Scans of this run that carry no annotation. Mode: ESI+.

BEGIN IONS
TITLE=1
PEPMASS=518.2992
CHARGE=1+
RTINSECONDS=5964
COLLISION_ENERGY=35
321.0929 100
482.8015 53
500.7073 11
482.1169 9
264.9632 8
308.9947 7
END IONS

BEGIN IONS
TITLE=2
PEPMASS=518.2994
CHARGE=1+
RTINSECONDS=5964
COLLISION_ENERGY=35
321.0797 100
482.9446 39
482.2411 18
268.2959 11
500.2514 11
309.1511 8
265.0938 8
352.7961 6
233.0237 6
END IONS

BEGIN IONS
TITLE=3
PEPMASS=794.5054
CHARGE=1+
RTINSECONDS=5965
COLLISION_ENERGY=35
597.5071 100
759.3876 54
741.5766 34
758.6453 26
777.2145 24
596.8913 20
776.3791 20
661.3049 15
499.1191 14
517.1947 12
365.3734 11
576.9492 11
429.4612 11
541.5872 9
683.6139 9
605.5118 8
615.0375 8
579.4216 8
END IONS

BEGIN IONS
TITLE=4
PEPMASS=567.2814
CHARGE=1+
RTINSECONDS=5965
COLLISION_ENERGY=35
367.1723 100
530.9599 96
365.1825 59
369.1323 51
366.4114 50
368.1359 37
548.3796 35
271.2117 28
530.1068 24
268.9923 22
313.0450 21
523.4390 21
531.9157 19
549.1521 17
507.2728 16
549.7891 14
305.3071 13
477.4582 12
END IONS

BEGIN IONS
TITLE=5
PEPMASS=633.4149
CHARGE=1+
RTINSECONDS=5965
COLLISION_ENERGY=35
616.3660 100
493.3168 74
615.7078 24
617.0658 24
365.1410 17
619.2816 16
522.4365 16
602.5195 16
346.8482 14
271.2390 14
264.9171 14
601.4894 13
501.5333 9
302.9009 9
452.9789 9
313.2687 9
518.6738 8
190.9107 8
END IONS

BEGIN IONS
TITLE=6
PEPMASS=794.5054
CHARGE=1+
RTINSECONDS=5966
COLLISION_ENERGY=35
598.3797 100
760.1158 48
777.5685 39
735.4317 30
615.0723 24
625.6334 20
597.6995 19
518.4757 17
609.5930 15
504.5463 14
551.2269 13
519.1519 12
456.2076 11
508.5746 11
761.4117 11
662.5145 10
563.1832 10
365.0536 10
END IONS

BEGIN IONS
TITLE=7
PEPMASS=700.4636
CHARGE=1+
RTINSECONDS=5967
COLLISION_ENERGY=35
503.4407 100
647.4374 54
665.4119 14
664.7281 10
646.7539 5
485.4409 5
502.8345 4
END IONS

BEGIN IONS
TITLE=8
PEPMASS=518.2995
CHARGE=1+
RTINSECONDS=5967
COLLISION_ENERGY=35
321.0253 100
482.8891 52
265.0029 11
500.4905 9
352.7470 8
309.0868 6
481.8477 5
END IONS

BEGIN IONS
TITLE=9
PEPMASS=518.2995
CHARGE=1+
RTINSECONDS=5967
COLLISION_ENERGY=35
321.1038 100
322.0540 97
483.8409 86
483.0324 18
501.7168 11
266.0784 11
310.1825 10
353.8912 9
265.2335 8
500.8650 7
352.9321 5
232.8361 5
309.0181 5
END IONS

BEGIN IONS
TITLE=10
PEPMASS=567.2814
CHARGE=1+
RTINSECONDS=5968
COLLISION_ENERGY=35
367.1340 100
531.0134 72
366.1718 36
368.0382 34
530.3708 25
369.1484 25
365.0185 21
549.3586 19
548.4927 19
434.0264 11
269.0516 11
523.3095 10
272.1275 10
419.4264 9
267.2610 8
298.7693 8
493.2062 8
313.1364 8
END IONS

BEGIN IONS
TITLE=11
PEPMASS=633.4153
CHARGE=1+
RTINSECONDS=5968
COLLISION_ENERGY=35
616.3743 100
493.3555 39
588.6650 22
597.3228 17
560.5910 15
292.3063 15
598.5910 13
436.2622 13
591.2341 12
536.4257 12
394.2749 10
575.6866 10
532.6246 9
491.2974 9
617.1382 8
543.4732 8
576.5355 7
479.0427 7
END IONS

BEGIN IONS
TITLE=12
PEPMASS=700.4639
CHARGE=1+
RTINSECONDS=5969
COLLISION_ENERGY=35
503.4046 100
647.3780 53
664.6774 10
665.2879 10
309.3007 5
485.3554 4
END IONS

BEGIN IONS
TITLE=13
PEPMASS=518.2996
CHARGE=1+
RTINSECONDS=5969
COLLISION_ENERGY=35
321.0484 100
322.1717 91
483.8278 79
482.7939 22
501.8288 13
266.0833 12
264.8823 9
310.1091 8
500.8317 8
353.9317 7
232.9126 5
END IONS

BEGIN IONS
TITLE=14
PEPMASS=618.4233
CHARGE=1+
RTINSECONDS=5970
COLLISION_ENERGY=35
600.3925 100
582.9000 38
560.3483 24
366.2878 20
492.5767 19
502.4648 17
444.2924 17
232.2239 16
558.5008 15
393.0461 13
371.3487 13
392.1975 12
438.3342 12
387.3099 10
352.3829 10
204.1258 10
466.9235 10
513.5852 9
END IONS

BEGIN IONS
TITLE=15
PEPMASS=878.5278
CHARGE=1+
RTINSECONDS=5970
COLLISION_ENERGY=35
860.2935 100
353.1760 50
774.6677 49
820.4194 37
722.2704 35
427.3690 34
690.7247 29
567.2966 26
595.8289 25
847.4033 23
717.0194 23
661.4911 21
478.2376 20
720.6234 20
625.8652 20
686.0114 19
802.0013 18
552.1580 18
END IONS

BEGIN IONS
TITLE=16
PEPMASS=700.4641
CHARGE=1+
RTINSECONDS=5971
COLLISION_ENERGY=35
503.3059 100
647.3243 57
665.2056 24
309.2717 4
END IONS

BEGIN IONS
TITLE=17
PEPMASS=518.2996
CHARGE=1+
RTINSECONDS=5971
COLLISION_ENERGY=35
321.0645 100
483.6853 94
322.1039 73
501.3134 14
265.9572 10
265.0162 8
353.9153 7
310.1160 6
233.0339 6
500.2254 5
352.9722 5
309.2334 5
502.0896 5
482.3290 5
END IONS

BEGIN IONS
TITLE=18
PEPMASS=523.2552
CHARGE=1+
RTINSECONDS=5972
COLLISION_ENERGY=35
504.3580 100
323.2737 98
486.9435 64
505.4473 57
322.3436 52
324.1071 51
488.0114 26
479.4106 26
433.3796 25
325.1406 18
463.4603 17
435.7268 15
268.9803 15
427.3611 15
464.1082 14
485.9008 14
399.3948 14
298.2525 13
END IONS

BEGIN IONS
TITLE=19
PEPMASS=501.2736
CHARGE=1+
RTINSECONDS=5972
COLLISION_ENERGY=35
483.6837 100
293.2773 47
375.3014 42
465.3936 31
469.1974 30
414.4697 28
179.1093 27
377.2017 27
155.9280 25
464.4257 23
473.7025 20
257.2806 19
484.5539 18
475.1914 17
255.1283 16
148.8801 16
497.3128 15
355.1339 15
END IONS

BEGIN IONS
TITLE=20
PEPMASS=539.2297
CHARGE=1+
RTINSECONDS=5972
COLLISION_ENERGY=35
521.3150 100
520.1971 43
327.0897 22
309.1486 17
337.4144 15
409.2290 14
405.0278 14
494.6730 13
295.2267 12
445.2808 10
508.2806 10
465.2816 10
349.1229 9
296.9023 9
268.2586 9
450.6967 9
458.5211 9
475.3445 9
END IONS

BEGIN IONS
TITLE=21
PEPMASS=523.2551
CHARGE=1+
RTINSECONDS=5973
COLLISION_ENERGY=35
505.3670 100
323.1550 63
504.4918 40
433.2794 40
487.5021 39
261.1471 29
479.2510 25
486.5009 25
324.2338 24
321.9478 20
298.2686 19
361.2259 18
435.1702 18
465.2217 17
432.2243 15
461.0544 15
356.0211 15
464.5492 12
END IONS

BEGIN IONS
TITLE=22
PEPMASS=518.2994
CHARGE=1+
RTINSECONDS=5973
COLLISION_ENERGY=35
484.7629 100
321.0917 91
323.0865 61
322.1002 49
311.1184 12
267.0493 10
354.8618 9
501.9559 8
502.9017 8
483.3547 7
233.0546 5
END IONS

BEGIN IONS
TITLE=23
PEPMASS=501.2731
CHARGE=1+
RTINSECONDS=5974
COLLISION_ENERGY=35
483.2163 100
205.0377 38
457.5103 36
458.8665 36
369.1371 30
427.4779 24
485.2912 24
361.4443 23
455.3016 22
419.6653 21
327.2217 20
484.1156 20
459.4903 20
326.3283 20
440.3138 19
353.2607 17
383.2189 16
441.5424 16
END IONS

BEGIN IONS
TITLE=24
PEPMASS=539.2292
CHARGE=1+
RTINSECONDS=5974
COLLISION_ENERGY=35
521.3081 100
520.1161 38
281.2879 27
282.3408 27
481.1766 21
465.1216 19
366.2465 18
492.1917 18
522.3199 17
365.3000 16
367.0904 15
335.0725 15
283.1289 14
305.2393 14
506.2308 12
423.2399 12
485.1792 11
325.1821 11
END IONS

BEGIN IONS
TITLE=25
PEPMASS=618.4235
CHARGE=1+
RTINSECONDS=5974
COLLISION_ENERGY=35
600.6272 100
560.5316 34
599.4717 13
225.1539 11
582.3951 11
511.5358 10
223.2647 10
494.5847 9
512.1453 9
524.8616 8
311.2685 8
431.4784 7
465.4265 7
559.6552 7
473.3864 7
384.3488 6
287.2192 6
303.2147 6
END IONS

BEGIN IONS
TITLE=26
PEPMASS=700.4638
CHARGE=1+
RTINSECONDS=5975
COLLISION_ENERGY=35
504.3771 100
648.5453 86
491.2526 72
503.5280 51
451.3975 43
665.6879 40
647.4077 27
682.8331 19
446.0705 17
666.5554 14
641.0612 12
627.2919 11
372.0176 10
267.2277 9
432.4855 8
356.1226 8
673.8309 7
519.1165 6
END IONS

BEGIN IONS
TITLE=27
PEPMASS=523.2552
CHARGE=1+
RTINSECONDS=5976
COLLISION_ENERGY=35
486.4438 100
505.5231 90
504.6935 84
323.0759 73
463.4731 53
298.3569 48
487.1572 46
261.2533 41
268.8227 41
324.1090 41
433.4085 40
322.3740 36
488.0789 25
479.8550 25
321.1312 24
476.7213 23
419.3539 20
355.8387 20
END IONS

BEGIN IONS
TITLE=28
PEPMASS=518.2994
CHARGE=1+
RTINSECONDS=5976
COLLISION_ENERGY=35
484.6796 100
321.0142 98
323.0457 63
322.0812 46
502.7446 14
267.0659 12
354.6944 8
311.1331 8
501.5390 8
483.3417 7
232.9807 5
353.7977 5
265.9412 5
310.1434 4
END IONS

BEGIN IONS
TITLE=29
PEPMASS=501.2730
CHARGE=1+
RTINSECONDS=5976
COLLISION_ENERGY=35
483.4570 100
457.4764 35
369.2314 32
428.6817 31
185.1853 28
417.4927 23
427.4306 21
452.2148 20
381.3615 16
246.2083 16
340.9544 16
436.7626 14
425.2865 14
465.0214 14
261.2104 12
331.3078 10
283.2963 9
329.1331 7
END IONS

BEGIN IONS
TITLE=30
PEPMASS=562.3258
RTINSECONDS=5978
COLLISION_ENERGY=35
365.0694 100
526.8281 34
265.0182 12
309.0052 11
235.0116 9
191.0378 5
END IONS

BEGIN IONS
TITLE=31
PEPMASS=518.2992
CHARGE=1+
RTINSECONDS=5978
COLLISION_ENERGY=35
484.8078 100
321.0374 87
323.0425 62
322.0638 39
266.9934 10
502.6134 9
311.2194 8
354.8751 7
501.7128 6
233.0688 5
266.2093 5
483.0128 4
END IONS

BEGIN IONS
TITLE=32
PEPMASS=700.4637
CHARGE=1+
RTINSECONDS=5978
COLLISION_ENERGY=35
491.2991 100
504.4697 76
648.5311 40
666.0518 34
503.3138 25
451.3259 21
647.8828 20
641.3287 8
519.3647 8
370.8873 7
643.2905 7
682.6925 7
486.5764 7
241.9153 6
683.8110 5
497.4044 5
266.9063 5
268.1049 5
END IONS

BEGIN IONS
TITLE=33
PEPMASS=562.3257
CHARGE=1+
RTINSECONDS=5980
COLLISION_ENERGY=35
365.1519 100
526.8538 32
265.0252 12
308.9998 12
234.9521 7
526.0969 6
191.0344 5
352.8765 5
END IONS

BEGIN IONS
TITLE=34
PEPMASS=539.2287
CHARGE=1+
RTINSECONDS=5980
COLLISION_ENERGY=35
521.3030 100
520.4388 67
479.1479 37
522.8372 33
283.2921 27
193.1783 25
397.3010 21
351.1281 18
452.9243 17
380.2032 17
341.1897 16
481.2839 16
485.3655 16
449.2523 16
311.2856 15
261.1938 14
299.2286 14
208.0789 13
END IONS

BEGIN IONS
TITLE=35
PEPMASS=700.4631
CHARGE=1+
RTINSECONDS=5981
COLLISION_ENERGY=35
491.2953 100
504.3845 88
648.4664 50
451.1849 36
503.4402 26
647.4275 16
666.1934 15
665.2442 13
609.2462 13
641.3928 9
683.5071 9
485.7127 8
659.5319 7
630.6535 7
341.1849 7
439.0743 6
629.9167 6
371.7853 6
END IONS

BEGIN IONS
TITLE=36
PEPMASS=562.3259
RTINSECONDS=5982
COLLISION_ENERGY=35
364.9922 100
526.8268 30
265.0720 12
309.0354 11
234.9611 7
352.6658 4
END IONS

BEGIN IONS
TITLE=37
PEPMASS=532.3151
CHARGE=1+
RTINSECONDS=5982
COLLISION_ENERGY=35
321.0386 100
265.0292 19
232.9256 17
482.7192 13
309.0919 12
189.0689 7
191.1132 6
END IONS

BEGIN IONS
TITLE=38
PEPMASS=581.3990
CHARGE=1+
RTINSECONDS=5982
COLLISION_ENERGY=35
563.3808 100
413.3107 28
523.4644 16
311.1985 10
269.1996 10
539.2997 9
481.4528 8
505.4415 8
439.3901 6
299.2065 6
335.2843 6
395.2149 5
373.2819 5
209.1619 5
363.2828 4
273.2598 4
221.1862 4
315.3066 4
END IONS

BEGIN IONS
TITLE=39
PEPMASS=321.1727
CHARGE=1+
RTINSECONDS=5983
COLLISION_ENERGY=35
144.9279 100
233.0149 54
189.0647 39
147.0779 24
191.0480 17
103.0453 16
277.0541 16
235.1500 14
303.2505 13
265.2464 5
END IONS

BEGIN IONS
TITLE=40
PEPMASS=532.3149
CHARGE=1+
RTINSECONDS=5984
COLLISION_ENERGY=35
321.0586 100
265.0171 18
232.9352 16
482.7906 14
309.0508 10
189.0550 9
190.9876 4
221.1420 4
END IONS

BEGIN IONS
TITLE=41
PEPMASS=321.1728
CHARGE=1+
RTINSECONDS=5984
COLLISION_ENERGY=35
144.9877 100
232.9364 83
189.0770 46
146.9849 30
191.1106 29
276.9222 11
235.1770 11
102.9520 8
279.0662 7
302.8277 5
END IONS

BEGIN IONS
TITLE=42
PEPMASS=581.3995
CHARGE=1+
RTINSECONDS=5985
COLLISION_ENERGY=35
563.3127 100
413.3544 23
523.3853 17
539.3257 12
505.4114 12
299.0521 11
269.2119 10
311.2369 10
395.3877 10
307.2270 8
481.4196 8
479.3436 8
373.4007 7
463.4703 6
335.1662 6
195.2348 6
273.2367 6
317.2552 6
END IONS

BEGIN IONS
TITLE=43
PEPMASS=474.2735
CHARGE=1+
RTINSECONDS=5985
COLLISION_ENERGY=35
277.0461 100
456.4525 46
438.7391 13
189.0922 11
457.0548 8
374.4126 8
308.9935 6
227.0367 6
419.2035 5
381.3995 5
416.3754 5
354.9913 4
389.2471 4
END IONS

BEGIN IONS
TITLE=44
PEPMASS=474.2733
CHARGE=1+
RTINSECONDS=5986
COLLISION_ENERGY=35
277.0975 100
366.6963 65
456.4061 43
438.9684 21
376.2345 21
188.9781 18
432.4759 10
425.0262 7
397.1046 7
150.1837 7
413.8649 6
241.2001 6
367.3832 5
204.0334 5
458.5102 5
431.4314 4
END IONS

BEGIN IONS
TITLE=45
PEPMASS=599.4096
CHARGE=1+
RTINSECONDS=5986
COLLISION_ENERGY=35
582.4319 100
583.2673 30
432.4100 25
564.3304 24
460.1814 19
542.5467 16
378.3658 14
209.1672 14
558.4293 12
479.3414 8
418.3135 7
540.4354 7
366.4332 7
353.3123 6
565.4847 6
414.3147 6
340.2677 6
334.2445 6
END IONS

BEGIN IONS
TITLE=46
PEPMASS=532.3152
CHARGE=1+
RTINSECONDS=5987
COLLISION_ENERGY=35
320.9894 100
264.9948 19
233.1218 14
482.8116 13
309.1197 10
189.0691 6
190.9633 6
352.8254 4
END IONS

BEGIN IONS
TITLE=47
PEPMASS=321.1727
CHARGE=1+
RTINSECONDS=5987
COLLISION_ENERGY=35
145.0152 100
233.1083 61
188.9893 39
147.0975 32
191.0606 28
102.9380 18
277.0833 17
303.2629 16
235.1480 10
263.1878 6
END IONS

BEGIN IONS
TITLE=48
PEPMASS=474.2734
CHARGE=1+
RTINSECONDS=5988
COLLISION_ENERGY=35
277.0532 100
456.7403 50
438.7744 33
366.6705 33
189.0173 7
455.5012 7
END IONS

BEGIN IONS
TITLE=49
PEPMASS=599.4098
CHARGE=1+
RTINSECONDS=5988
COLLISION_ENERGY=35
582.4490 100
542.4100 38
378.3115 29
583.1710 22
558.5992 17
417.4688 15
564.4283 14
377.2995 11
418.3834 11
232.9984 11
460.4011 10
414.3185 10
260.9385 10
500.5386 10
209.0353 9
507.6586 9
300.2150 8
432.3629 8
END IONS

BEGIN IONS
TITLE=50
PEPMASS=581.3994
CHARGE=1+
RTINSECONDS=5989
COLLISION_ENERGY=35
563.3714 100
413.2823 23
523.4638 17
311.1738 13
539.5913 12
481.3289 10
505.4998 10
373.2454 9
269.1091 8
395.4043 7
411.4633 6
335.3586 6
521.4383 6
247.1561 6
221.1815 6
273.1469 6
425.3008 5
307.2454 5
END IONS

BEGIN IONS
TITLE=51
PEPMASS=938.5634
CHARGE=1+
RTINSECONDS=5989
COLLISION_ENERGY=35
903.2750 100
417.0663 62
739.0012 28
885.7662 23
920.5713 22
432.4851 21
903.9000 20
706.4547 18
852.3599 15
721.5031 15
684.8049 12
688.7977 12
554.4503 11
470.7796 9
628.8835 8
489.4247 7
420.3719 7
431.2922 7
END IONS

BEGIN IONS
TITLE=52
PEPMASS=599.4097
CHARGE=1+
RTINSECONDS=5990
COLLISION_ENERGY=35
582.3191 100
583.2810 30
564.4625 24
542.4161 22
234.2414 14
233.0862 14
500.3200 12
378.3377 11
365.3386 11
432.4433 10
540.3322 10
558.4527 10
392.0928 9
221.2149 9
356.4278 9
366.2969 9
418.4672 9
305.2941 7
END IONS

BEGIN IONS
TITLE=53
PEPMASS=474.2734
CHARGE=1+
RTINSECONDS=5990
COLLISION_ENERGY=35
278.0761 100
457.4788 81
276.9025 62
367.8309 50
366.8483 34
439.6794 25
271.0562 17
189.9381 12
310.1129 11
189.0119 9
456.4626 8
267.2766 7
359.0648 7
324.1152 7
459.4641 6
431.7754 6
374.4048 5
341.2880 5
END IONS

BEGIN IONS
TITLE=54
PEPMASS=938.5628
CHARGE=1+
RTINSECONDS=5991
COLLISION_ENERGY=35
903.3724 100
417.0786 69
902.7260 34
430.9860 33
750.1044 31
739.4086 28
692.3900 22
919.5815 16
821.8387 16
453.2999 15
533.2319 14
635.3008 13
824.2264 12
721.3877 12
904.2193 11
547.5704 11
685.3514 10
640.1647 10
END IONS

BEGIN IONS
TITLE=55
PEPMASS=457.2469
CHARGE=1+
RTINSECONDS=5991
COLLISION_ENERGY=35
439.2951 100
149.1153 49
252.9695 39
201.2418 25
367.0318 22
251.2092 21
421.7375 20
349.1908 19
361.3823 18
345.2104 18
296.1459 17
168.8861 14
287.2834 13
283.3071 13
297.1298 13
264.7982 13
401.3856 13
315.1924 12
END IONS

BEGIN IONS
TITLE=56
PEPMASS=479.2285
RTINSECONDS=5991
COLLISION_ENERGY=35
461.4379 100
389.1154 55
419.4050 39
321.2316 26
421.4762 22
393.3247 19
405.4247 18
433.2646 17
443.1289 14
420.2269 14
282.2002 14
277.7187 14
390.1149 13
407.3121 12
418.2956 12
283.1381 12
402.6858 12
391.3585 11
END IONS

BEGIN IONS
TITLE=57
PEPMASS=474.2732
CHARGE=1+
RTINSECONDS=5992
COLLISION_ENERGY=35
277.0650 100
278.0011 93
457.5580 80
367.8174 53
439.8555 28
439.1634 10
189.1595 9
271.1298 6
417.4945 6
309.3171 5
310.2294 4
END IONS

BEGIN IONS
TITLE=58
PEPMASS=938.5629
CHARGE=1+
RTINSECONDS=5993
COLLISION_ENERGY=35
903.4651 100
417.0188 62
885.3687 33
418.2135 17
919.5067 12
563.5872 10
436.5225 10
431.4271 8
658.9882 8
575.5757 8
739.4483 7
557.3199 7
850.7231 7
434.2939 7
564.5035 6
878.3127 5
473.5070 4
751.4106 4
END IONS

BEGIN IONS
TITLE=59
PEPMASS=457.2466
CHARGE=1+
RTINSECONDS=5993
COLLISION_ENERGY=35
439.3552 100
206.9501 51
308.8624 48
287.2851 38
238.0682 37
440.2643 37
257.1923 35
227.2829 33
243.2036 32
323.1599 32
333.2963 23
191.1832 23
442.5288 22
137.0829 21
253.1601 20
331.2979 19
234.9884 19
350.8426 19
END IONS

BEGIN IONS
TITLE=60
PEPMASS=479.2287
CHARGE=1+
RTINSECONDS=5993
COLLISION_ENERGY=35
461.3865 100
460.5051 44
419.3962 37
389.3116 25
443.3371 20
435.3400 20
209.0798 19
421.4211 17
462.5457 15
370.7930 13
373.2799 12
415.2399 11
271.2353 11
390.2620 9
311.0617 8
401.4584 8
275.2160 8
251.1062 7
END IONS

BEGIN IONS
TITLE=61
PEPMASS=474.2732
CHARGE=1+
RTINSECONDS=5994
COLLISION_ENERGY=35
278.0171 100
276.9816 98
457.4793 80
439.8275 41
367.9557 34
366.6790 27
367.3544 14
271.1404 6
456.0096 5
438.5293 5
189.0373 5
190.1395 5
END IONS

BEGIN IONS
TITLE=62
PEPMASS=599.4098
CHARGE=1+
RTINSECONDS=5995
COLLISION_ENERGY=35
581.3896 100
541.4920 32
377.2311 30
431.3970 27
459.3463 17
563.3351 16
417.2233 15
365.1297 15
499.4026 14
249.0967 11
209.1305 11
233.1894 11
273.1172 11
557.4863 10
413.1407 9
291.2282 9
523.3329 8
289.2115 8
END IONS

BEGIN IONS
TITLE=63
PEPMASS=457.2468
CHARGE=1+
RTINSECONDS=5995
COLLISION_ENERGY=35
439.3279 100
398.4023 58
299.1419 24
285.3279 24
428.6632 22
408.1736 22
275.1768 20
251.1165 18
400.9416 14
205.0305 12
200.9489 12
331.3615 12
310.9013 12
359.6997 11
217.9668 11
363.4357 10
375.1068 10
439.9508 10
END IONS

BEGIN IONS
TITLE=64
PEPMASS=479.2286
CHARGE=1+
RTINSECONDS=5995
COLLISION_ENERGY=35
461.4003 100
389.2224 70
460.5354 60
419.4348 42
421.4005 25
287.0319 20
438.2053 18
425.5184 18
217.0081 17
420.3075 15
435.4598 14
350.2244 13
443.7578 13
347.0385 13
224.9815 11
253.1632 11
319.2544 11
375.3583 10
END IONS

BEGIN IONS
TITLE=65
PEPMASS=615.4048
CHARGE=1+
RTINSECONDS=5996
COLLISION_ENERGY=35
599.4471 100
559.6011 23
558.7614 8
581.4578 7
523.3581 6
429.2574 6
251.0556 6
239.1971 5
328.3002 5
195.1251 5
513.9644 5
307.2006 5
448.5220 5
249.1897 5
365.3618 5
363.3922 4
280.2061 4
372.9302 4
END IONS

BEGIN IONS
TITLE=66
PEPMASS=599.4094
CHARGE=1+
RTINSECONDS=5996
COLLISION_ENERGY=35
581.4263 100
563.4405 23
541.4242 23
377.3940 22
417.3153 20
431.4197 17
557.4696 14
233.1874 12
209.1638 11
459.4490 10
413.4379 10
311.2509 10
299.2413 10
365.2985 9
580.7825 8
401.4277 7
355.2607 7
371.3424 7
END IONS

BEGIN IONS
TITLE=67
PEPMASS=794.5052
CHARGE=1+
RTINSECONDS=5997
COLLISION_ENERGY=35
597.3521 100
759.0391 21
775.4876 19
517.4636 14
632.4886 9
521.3574 9
661.5779 8
615.3005 8
363.4315 8
307.3683 8
776.8325 8
678.9362 7
489.8322 7
541.4730 7
689.2774 7
628.2608 6
759.6644 6
571.3801 6
END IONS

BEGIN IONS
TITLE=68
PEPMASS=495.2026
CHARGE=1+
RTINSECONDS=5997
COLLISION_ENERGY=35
477.0897 100
439.3540 49
437.3071 44
449.3865 44
270.2391 43
435.2005 37
351.2127 27
476.1076 23
431.6898 22
208.9519 18
383.2837 18
363.1986 18
407.2797 18
458.5280 17
477.7159 16
459.3532 16
259.1159 15
408.4140 14
END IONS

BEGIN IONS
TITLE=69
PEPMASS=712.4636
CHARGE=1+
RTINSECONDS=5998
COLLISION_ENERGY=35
600.6272 100
599.4034 51
693.9130 22
515.5353 19
659.4625 18
629.3132 17
652.3449 16
580.1021 12
630.9958 11
370.8903 11
682.2946 10
577.4583 10
695.3880 9
582.5298 9
626.0949 9
248.8629 9
482.5818 8
274.2216 8
END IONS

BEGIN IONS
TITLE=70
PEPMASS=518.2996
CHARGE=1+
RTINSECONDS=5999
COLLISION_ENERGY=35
321.1519 100
482.8190 59
500.5927 14
265.0595 13
296.3312 11
309.1274 11
481.9621 9
232.9760 9
END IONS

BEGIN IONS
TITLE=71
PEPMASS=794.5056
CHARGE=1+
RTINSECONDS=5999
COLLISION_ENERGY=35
597.4302 100
759.2753 34
517.0908 28
741.3121 14
579.5169 14
661.5200 13
365.1083 11
615.4085 7
513.2429 6
619.5776 5
750.5929 5
679.1564 5
499.3579 5
498.0834 5
307.3571 5
752.4999 5
634.3588 4
777.3550 4
END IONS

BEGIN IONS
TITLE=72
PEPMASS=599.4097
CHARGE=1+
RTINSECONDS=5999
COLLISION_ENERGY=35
581.4592 100
563.3475 30
431.4493 24
541.4360 23
377.1925 21
557.2724 15
291.2932 13
417.3553 11
523.3820 11
273.1862 11
365.3954 11
580.8359 10
233.2036 10
292.2356 10
413.1857 10
373.3930 10
247.1621 9
389.3679 8
END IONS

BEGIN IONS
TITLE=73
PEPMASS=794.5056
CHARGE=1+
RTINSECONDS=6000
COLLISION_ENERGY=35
598.4103 100
735.2806 93
661.9439 33
777.5502 24
633.4050 20
615.5095 17
665.2275 16
677.2047 16
752.3072 15
579.3411 13
479.4132 13
637.2725 12
346.2715 12
563.2626 11
443.1251 11
646.7295 10
742.1436 10
320.1165 10
END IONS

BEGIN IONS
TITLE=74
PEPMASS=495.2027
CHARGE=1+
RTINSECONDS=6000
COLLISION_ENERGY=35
477.3694 100
476.1985 75
439.3617 67
270.2817 66
421.4793 30
407.2852 29
459.4883 26
293.0632 22
437.4497 21
449.2877 20
435.4272 19
295.1344 17
309.1787 16
467.6905 15
396.6929 15
434.6789 13
446.1776 12
419.2684 11
END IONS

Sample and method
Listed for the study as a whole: Petroselinum crispum, blank sample
Acquired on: LTQ-FT (Thermo Fisher Scientific)
Sample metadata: treatment: greenhouse grown, 34S labeled; cultivar: Paramount; tissue: shoot
Study: LC-MS analysis of parsley
Repository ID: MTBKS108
